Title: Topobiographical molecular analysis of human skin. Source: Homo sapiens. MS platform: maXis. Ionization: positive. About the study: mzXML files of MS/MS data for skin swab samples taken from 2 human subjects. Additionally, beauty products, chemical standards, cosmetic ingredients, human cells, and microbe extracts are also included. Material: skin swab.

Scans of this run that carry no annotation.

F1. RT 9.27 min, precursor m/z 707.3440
269.248 12
283.258 6
295.263 6
365.135 100
366.138 30
367.142 8
663.455 7
704.519 7
704.627 8
705.514 7

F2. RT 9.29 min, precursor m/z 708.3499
141.115 3
255.229 4
269.247 9
281.248 4
309.276 4
365.136 100
366.138 31
367.144 4
643.527 3
706.621 4

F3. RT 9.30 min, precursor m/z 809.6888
113.132 17
115.109 11
117.094 19
173.154 21
231.195 19
233.174 15
283.263 100
310.285 15
807.692 14
809.692 38

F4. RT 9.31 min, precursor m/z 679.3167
269.244 3
283.263 18
284.263 9
337.104 48
338.108 7
339.104 4
365.135 100
366.138 16
676.614 10
677.611 8

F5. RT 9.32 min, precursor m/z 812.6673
115.112 14
173.155 26
283.261 58
284.265 14
499.335 21
808.688 23
809.612 52
810.111 100
810.618 43
811.124 25

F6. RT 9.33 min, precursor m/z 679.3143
283.263 14
284.267 6
295.265 2
337.104 49
338.108 10
365.135 100
366.139 24
367.140 6
676.611 10
677.604 6

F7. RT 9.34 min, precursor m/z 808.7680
173.152 54
231.194 43
233.173 19
269.717 39
283.263 100
289.237 27
290.232 20
327.760 26
328.267 20
405.323 20

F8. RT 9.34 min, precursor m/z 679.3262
227.197 5
255.230 6
283.263 19
337.106 42
337.147 4
338.107 16
365.134 100
366.140 16
676.609 8
677.604 7

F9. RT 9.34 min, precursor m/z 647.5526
255.232 15
269.248 4
283.264 14
297.265 5
310.284 4
337.105 100
338.108 7
557.047 4
644.484 7
645.497 5

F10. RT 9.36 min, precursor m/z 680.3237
243.099 3
255.229 7
283.264 8
337.105 59
338.106 11
365.136 100
366.140 19
367.143 6
676.610 3
677.608 3

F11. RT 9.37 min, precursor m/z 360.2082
76.992 2
105.033 39
106.036 10
107.967 6
163.076 100
164.077 22
177.020 3
221.158 3
226.947 4
358.381 2

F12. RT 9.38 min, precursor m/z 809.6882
115.111 12
117.091 9
173.154 16
175.132 6
177.113 6
282.250 7
283.263 100
284.267 17
807.669 8
809.692 51

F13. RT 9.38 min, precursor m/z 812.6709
173.152 14
283.264 50
284.264 18
808.691 25
809.614 66
809.687 31
810.116 100
810.620 49
810.687 15
811.123 28

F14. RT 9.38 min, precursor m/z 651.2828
255.232 12
284.272 8
305.247 5
309.276 5
310.148 5
337.105 100
338.007 4
338.107 32
648.506 6
649.590 6

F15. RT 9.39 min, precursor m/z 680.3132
105.033 3
255.230 4
283.260 7
337.106 45
338.107 9
365.135 100
366.140 19
367.142 5
663.456 4
676.620 5

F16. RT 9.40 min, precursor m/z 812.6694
173.152 17
283.265 33
284.268 13
808.689 27
809.614 94
809.688 31
810.116 100
810.618 71
810.697 13
811.118 28

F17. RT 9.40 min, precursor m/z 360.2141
105.034 32
106.037 2
107.969 3
136.013 3
152.162 3
163.075 100
164.080 10
185.885 2
224.879 2
360.213 2

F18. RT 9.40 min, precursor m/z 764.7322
97.108 9
142.118 9
171.066 9
186.121 9
269.714 10
283.264 100
284.267 24
285.268 22
288.156 9
762.634 15

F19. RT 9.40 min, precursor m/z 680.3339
255.232 3
283.264 4
337.105 39
338.107 7
365.082 2
365.136 100
366.139 27
367.142 4
677.613 2
678.602 3

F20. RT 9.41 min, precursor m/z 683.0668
255.234 17
283.266 11
337.106 78
338.108 36
339.103 15
365.136 100
366.139 81
367.139 19
664.448 11
681.564 19

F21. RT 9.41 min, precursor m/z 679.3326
117.089 2
283.263 9
309.274 4
337.105 67
338.109 14
365.136 100
366.138 17
676.613 5
677.527 3
677.620 2

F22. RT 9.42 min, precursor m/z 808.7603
115.111 15
117.091 6
173.153 13
175.133 6
183.208 6
281.251 11
283.264 100
284.266 32
289.234 6
299.738 6

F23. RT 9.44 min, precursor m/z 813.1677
115.111 21
117.089 17
283.264 49
809.613 89
809.687 62
810.116 100
810.615 80
810.684 20
811.118 34
811.626 18

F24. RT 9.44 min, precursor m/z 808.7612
115.112 9
117.088 6
127.148 6
173.151 13
281.243 8
283.263 100
284.262 15
285.265 12
365.135 5
806.665 16

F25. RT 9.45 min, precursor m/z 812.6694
173.154 13
283.263 25
284.266 14
808.683 25
809.611 77
809.690 31
810.115 100
810.617 59
810.688 11
811.118 20

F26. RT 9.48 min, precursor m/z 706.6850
255.232 6
269.246 3
283.264 12
309.279 5
310.277 3
365.137 100
366.140 21
367.142 3
704.528 3
704.612 7

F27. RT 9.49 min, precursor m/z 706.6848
255.234 8
269.249 5
282.246 5
283.263 12
309.281 6
310.282 6
365.136 100
366.136 30
367.161 5
702.623 5

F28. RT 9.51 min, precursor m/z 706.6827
255.234 9
256.242 3
283.261 16
284.267 6
309.277 5
310.282 4
365.135 100
366.138 26
703.635 3
704.636 3

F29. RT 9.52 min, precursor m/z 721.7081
107.969 11
233.174 10
281.245 11
283.263 100
284.269 15
365.138 10
381.106 12
718.616 10
719.532 14
720.005 16

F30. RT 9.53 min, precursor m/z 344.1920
105.033 39
106.040 8
125.938 6
163.075 100
164.080 17
208.104 5
261.114 5
291.191 6
327.226 5
342.261 5

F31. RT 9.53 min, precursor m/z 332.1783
83.098 4
105.033 27
106.037 3
148.864 4
149.060 100
150.063 11
151.063 3
181.954 5
191.005 4
299.219 4

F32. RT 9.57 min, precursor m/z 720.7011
173.150 15
247.826 9
281.247 18
283.262 100
284.267 18
309.280 12
521.400 14
717.538 11
718.028 11
718.620 14

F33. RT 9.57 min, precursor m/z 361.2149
105.033 34
106.035 4
107.039 3
107.961 3
125.863 3
151.094 2
163.075 100
164.078 18

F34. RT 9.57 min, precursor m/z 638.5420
227.200 38
255.232 53
281.249 33
282.247 31
283.262 74
284.268 39
297.276 32
309.282 45
636.549 37
638.538 100

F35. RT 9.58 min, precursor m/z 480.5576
103.096 27
123.943 41
133.086 28
141.114 100
158.967 35
225.124 26
239.146 26
311.887 27
337.104 49
386.265 36

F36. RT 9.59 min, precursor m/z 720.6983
271.271 15
281.250 12
283.263 100
284.262 23
309.286 16
381.110 13
577.528 13
718.043 14
718.438 17
718.618 31

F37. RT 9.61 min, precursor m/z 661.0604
116.083 15
269.248 39
281.245 63
283.261 62
284.269 30
309.280 100
310.277 28
370.953 15
658.600 51
659.513 24

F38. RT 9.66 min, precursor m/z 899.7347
115.111 16
117.090 11
133.091 11
173.155 15
270.215 13
283.262 13
896.678 50
897.178 100
897.681 55
898.186 41

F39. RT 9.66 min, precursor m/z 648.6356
117.087 4
255.231 29
256.233 7
256.257 5
336.999 4
337.105 100
338.109 14
430.884 4
645.513 5
646.597 5

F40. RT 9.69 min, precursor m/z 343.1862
105.033 32
133.095 7
141.115 8
149.056 8
163.075 100
164.079 24
173.991 8
221.141 7
257.196 9
280.175 8

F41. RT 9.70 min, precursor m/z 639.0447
173.155 12
270.247 9
281.248 21
283.263 66
296.251 10
465.164 9
618.338 11
629.977 10
636.538 14
637.536 100

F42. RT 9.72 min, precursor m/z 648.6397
216.924 4
255.231 43
256.237 11
279.188 4
283.264 8
311.297 4
337.105 100
338.110 20
365.132 5
646.566 5

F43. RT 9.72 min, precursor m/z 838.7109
269.246 100
270.250 57
309.279 97
310.285 51
311.213 64
311.295 86
381.112 44
834.701 79
835.700 75
836.710 81

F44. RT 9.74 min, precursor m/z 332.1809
93.001 4
105.034 24
106.037 12
107.033 3
134.033 3
149.060 100
150.065 6
186.898 3
191.099 3

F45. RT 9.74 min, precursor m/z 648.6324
119.086 9
255.231 40
256.229 8
283.263 13
309.262 10
337.105 100
338.110 16
631.558 6
632.555 6
646.585 9

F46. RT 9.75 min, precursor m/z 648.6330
109.102 3
255.232 38
256.233 10
283.264 7
284.267 5
296.266 6
309.278 5
337.104 100
337.229 3
338.108 14

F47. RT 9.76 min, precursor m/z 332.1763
105.034 38
106.038 8
108.963 3
121.040 3
149.027 4
149.060 100
150.062 10
165.168 3
209.117 5
315.222 3

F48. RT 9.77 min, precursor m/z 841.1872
115.113 14
117.091 13
173.153 26
231.195 13
369.268 12
371.232 12
804.606 11
838.639 67
839.136 100
839.646 46

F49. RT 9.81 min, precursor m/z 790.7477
133.104 8
162.972 9
256.228 8
291.271 14
294.185 9
307.256 9
309.279 100
310.280 32
311.290 10
788.667 10

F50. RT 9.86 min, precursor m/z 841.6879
115.112 19
198.940 8
226.955 15
231.194 13
270.248 10
371.245 21
838.636 30
839.135 100
839.643 55
840.131 21

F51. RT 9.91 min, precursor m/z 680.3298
202.099 6
283.260 7
337.103 48
338.107 16
365.134 100
366.141 33
367.144 8
652.168 7
676.612 9
677.615 7

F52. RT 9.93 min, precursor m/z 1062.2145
112.088 22
141.114 100
142.116 20
209.132 6
365.128 6
380.903 6
463.117 6
738.171 7
942.775 6
1020.335 6

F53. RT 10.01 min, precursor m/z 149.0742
94.008 20
105.033 100
106.035 31
110.009 17
128.949 23
129.950 15
130.977 15
132.004 29
139.945 16
146.968 22
